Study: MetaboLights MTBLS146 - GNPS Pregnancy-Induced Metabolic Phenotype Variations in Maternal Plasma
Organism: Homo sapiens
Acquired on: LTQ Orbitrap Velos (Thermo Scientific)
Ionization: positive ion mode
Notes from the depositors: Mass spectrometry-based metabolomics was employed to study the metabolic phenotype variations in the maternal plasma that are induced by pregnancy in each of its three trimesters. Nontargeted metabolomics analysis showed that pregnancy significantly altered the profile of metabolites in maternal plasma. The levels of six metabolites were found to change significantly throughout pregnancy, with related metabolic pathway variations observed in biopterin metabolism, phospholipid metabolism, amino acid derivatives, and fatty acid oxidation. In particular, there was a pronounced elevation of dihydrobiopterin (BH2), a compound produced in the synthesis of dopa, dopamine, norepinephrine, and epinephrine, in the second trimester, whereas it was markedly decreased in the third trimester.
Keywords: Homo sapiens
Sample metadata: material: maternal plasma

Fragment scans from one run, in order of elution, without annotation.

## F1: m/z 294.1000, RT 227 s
STRONG, above 10% of base peak: 132.094 160.027 161.045. WEAK, below 10%: 133.087 247.141 248.140.

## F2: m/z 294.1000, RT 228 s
STRONG, above 10% of base peak: 132.105 160.094 161.066 248.157. WEAK, below 10%: 133.095 247.128.

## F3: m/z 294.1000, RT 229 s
STRONG, above 10% of base peak: 132.118 160.064 161.065 248.100. WEAK, below 10%: 133.115 247.126.

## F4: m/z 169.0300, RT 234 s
STRONG, above 10% of base peak: 141.026 151.062 152.042. WEAK, below 10%: 109.151 123.102 125.160 126.070 127.064 141.947.

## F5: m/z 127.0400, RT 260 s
STRONG, above 10% of base peak: 81.074 83.088 99.095 109.112. WEAK, below 10%: 57.067 67.052 69.065 82.117 100.096 110.103.

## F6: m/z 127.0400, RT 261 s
STRONG, above 10% of base peak: 71.082 85.112 99.065 109.057. WEAK, below 10%: 57.027 82.106 84.087 95.035 98.077 100.095 110.138.

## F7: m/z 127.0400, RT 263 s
STRONG, above 10% of base peak: 71.082 81.103 83.089 85.111 95.050 99.059 109.033. WEAK, below 10%: 57.055 69.086 97.118 98.096 100.119 111.087.

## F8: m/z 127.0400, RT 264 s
STRONG, above 10% of base peak: 81.104 99.089 109.100. WEAK, below 10%: 97.045 107.994.

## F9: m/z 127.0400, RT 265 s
STRONG, above 10% of base peak: 83.090 109.042. WEAK, below 10%: 57.021 69.103 97.096 100.121 104.101 108.125 110.133.

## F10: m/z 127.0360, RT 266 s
STRONG, above 10% of base peak: 71.052 83.113 99.050 109.063. WEAK, below 10%: 57.079 82.117 95.026 110.123.

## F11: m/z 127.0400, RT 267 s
STRONG, above 10% of base peak: 71.084 81.037 82.086 99.091 109.038. WEAK, below 10%: 84.046 95.085 97.031 100.099 110.120.

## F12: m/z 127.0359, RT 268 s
STRONG, above 10% of base peak: 71.051 83.069 85.116 99.061 109.043. WEAK, below 10%: 98.053 100.091 110.074.

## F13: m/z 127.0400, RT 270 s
STRONG, above 10% of base peak: 85.108 99.043 109.064. WEAK, below 10%: 56.988 69.088 95.127 110.073.

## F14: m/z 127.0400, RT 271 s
STRONG, above 10% of base peak: 71.062 81.047 83.077 85.121 95.126 99.056 109.094. WEAK, below 10%: 69.102 97.095 98.113 108.083 110.131 111.047.

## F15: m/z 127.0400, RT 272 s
STRONG, above 10% of base peak: 81.066 99.060 109.072. WEAK, below 10%: 57.075 95.115 97.047 100.111 108.100.

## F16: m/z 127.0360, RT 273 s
STRONG, above 10% of base peak: 71.072 81.075 99.125 109.070. WEAK, below 10%: 57.070 69.083 95.108 97.057 98.118 100.105 108.126 110.063.

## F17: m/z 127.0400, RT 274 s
STRONG, above 10% of base peak: 71.070 85.067 99.087 109.108. WEAK, below 10%: 69.096 82.104 95.101 97.068 108.114 110.134.

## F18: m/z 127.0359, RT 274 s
STRONG, above 10% of base peak: 71.083 85.068 99.065 109.068. WEAK, below 10%: 55.022 84.094 95.105 97.052 100.102 110.104.

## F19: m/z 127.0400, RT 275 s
STRONG, above 10% of base peak: 71.094 85.119 99.059 109.113. WEAK, below 10%: 57.089.

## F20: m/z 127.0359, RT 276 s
STRONG, above 10% of base peak: 81.072 85.047 99.072 109.115. WEAK, below 10%: 57.019 67.070 69.059 95.059 98.063 100.130 108.093 110.145.

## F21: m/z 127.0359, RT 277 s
STRONG, above 10% of base peak: 71.096 81.089 83.089 99.077 109.058. WEAK, below 10%: 82.091 95.123 98.053 110.144.

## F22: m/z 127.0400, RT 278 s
STRONG, above 10% of base peak: 71.098 85.109 99.075 109.121. WEAK, below 10%: 95.089 110.134.

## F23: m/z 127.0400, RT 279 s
STRONG, above 10% of base peak: 81.070 85.052 97.095 109.079. WEAK, below 10%: 57.071 69.034 108.110.

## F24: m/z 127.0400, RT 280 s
STRONG, above 10% of base peak: 71.055 83.118 85.078 99.086 109.063. WEAK, below 10%: 57.038 67.059 97.108 98.076 110.091.

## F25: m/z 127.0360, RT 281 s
STRONG, above 10% of base peak: 71.067 81.114 99.074 109.099. WEAK, below 10%: 57.056 69.037 95.057 110.127.

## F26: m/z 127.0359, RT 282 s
STRONG, above 10% of base peak: 71.096 81.081 85.060 99.090 109.087. WEAK, below 10%: 82.050 95.086 97.086.

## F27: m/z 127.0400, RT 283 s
STRONG, above 10% of base peak: 81.051 83.099 99.079 109.088. WEAK, below 10%: 57.011 84.088 95.077 97.119 110.142.

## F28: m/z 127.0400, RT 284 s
STRONG, above 10% of base peak: 71.057 81.076 99.113 109.085. WEAK, below 10%: 57.065 69.018 83.028 95.036 97.027 100.095.

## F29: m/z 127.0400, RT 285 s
STRONG, above 10% of base peak: 71.041 81.076 99.045 109.103. WEAK, below 10%: 57.089 69.068 84.119 95.100 97.114 100.065.

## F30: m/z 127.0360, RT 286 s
STRONG, above 10% of base peak: 81.030 83.101 99.067 109.111. WEAK, below 10%: 57.077 71.071 82.039 95.098 97.124 100.109.

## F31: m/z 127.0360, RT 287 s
STRONG, above 10% of base peak: 71.078 99.054 109.078. WEAK, below 10%: 57.056 69.085 82.099 95.090 97.035 100.130 110.055.

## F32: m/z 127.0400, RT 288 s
STRONG, above 10% of base peak: 83.093 85.100 99.068 109.053. WEAK, below 10%: 57.052 67.050 84.119 95.053 97.085.

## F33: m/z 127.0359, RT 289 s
STRONG, above 10% of base peak: 71.096 81.096 99.122 109.112. WEAK, below 10%: 82.098 95.132 100.099 110.136.

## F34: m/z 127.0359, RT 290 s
STRONG, above 10% of base peak: 71.029 81.081 83.077 97.087 99.058 109.064. WEAK, below 10%: 57.062 95.026 100.118 110.112.

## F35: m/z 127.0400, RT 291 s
STRONG, above 10% of base peak: 81.034 83.088 85.049 99.074 109.051. WEAK, below 10%: 57.078 69.090 95.089 97.136 98.088 108.122.

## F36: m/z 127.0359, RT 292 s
STRONG, above 10% of base peak: 81.100 85.043 99.051 109.064. WEAK, below 10%: 57.084 84.088 95.127 97.090 108.099 110.151.

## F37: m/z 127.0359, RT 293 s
STRONG, above 10% of base peak: 81.082 83.029 85.063 95.096 99.068 109.091. WEAK, below 10%: 56.077 57.059 67.095 69.099 97.073.

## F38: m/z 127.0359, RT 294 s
STRONG, above 10% of base peak: 71.072 83.060 85.118 95.060 99.060 109.040. WEAK, below 10%: 57.040 69.098 82.108 97.067 100.117.

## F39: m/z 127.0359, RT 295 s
STRONG, above 10% of base peak: 85.116 95.032 99.119 109.117. WEAK, below 10%: 71.040 82.074 97.114 98.130 110.134.

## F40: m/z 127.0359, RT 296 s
STRONG, above 10% of base peak: 71.039 81.081 99.081 109.076. WEAK, below 10%: 67.086 69.098 95.125 100.115 108.037 110.012.

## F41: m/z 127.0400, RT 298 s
STRONG, above 10% of base peak: 71.084 81.083 83.048 85.089 99.086 109.076. WEAK, below 10%: 57.006 69.103 82.045 95.042 97.131 98.082 100.120 108.045 110.087.

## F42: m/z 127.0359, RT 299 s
STRONG, above 10% of base peak: 81.064 83.035 85.043 99.051 109.036. WEAK, below 10%: 57.075 69.097 82.104 95.120 96.952 98.136.

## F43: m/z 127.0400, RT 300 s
STRONG, above 10% of base peak: 71.061 81.073 83.077 85.022 99.042 109.065. WEAK, below 10%: 82.108 84.088 94.979 97.006 98.129 100.111 108.056 110.080.

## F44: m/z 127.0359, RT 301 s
STRONG, above 10% of base peak: 71.051 81.095 99.070 109.063. WEAK, below 10%: 57.047 69.073 82.031 84.087 95.053 97.112 100.138 110.090.

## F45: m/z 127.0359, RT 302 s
STRONG, above 10% of base peak: 71.049 83.118 85.059 99.066 109.071. WEAK, below 10%: 57.031 82.054 95.037 98.109 100.134.

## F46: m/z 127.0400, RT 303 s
STRONG, above 10% of base peak: 85.076 99.084 109.084. WEAK, below 10%: 67.090 69.066 95.038 98.097 110.056.

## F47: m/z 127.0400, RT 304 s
STRONG, above 10% of base peak: 71.079 81.099 85.058 99.092 109.058. WEAK, below 10%: 82.054 97.103 110.061.

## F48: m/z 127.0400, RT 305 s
STRONG, above 10% of base peak: 71.046 83.107 85.045 99.066 109.078. WEAK, below 10%: 83.979 95.101 97.062 98.119.

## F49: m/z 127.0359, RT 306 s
STRONG, above 10% of base peak: 71.043 83.113 85.018 99.117 109.091. WEAK, below 10%: 97.088 100.116 110.093.

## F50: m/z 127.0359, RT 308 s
STRONG, above 10% of base peak: 83.046 85.054 99.062 109.082. WEAK, below 10%: 57.078 69.078 97.089 108.044.

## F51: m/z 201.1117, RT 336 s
STRONG, above 10% of base peak: 111.118 129.079 183.106. WEAK, below 10%: 101.108 147.071 155.042 165.093 169.029.
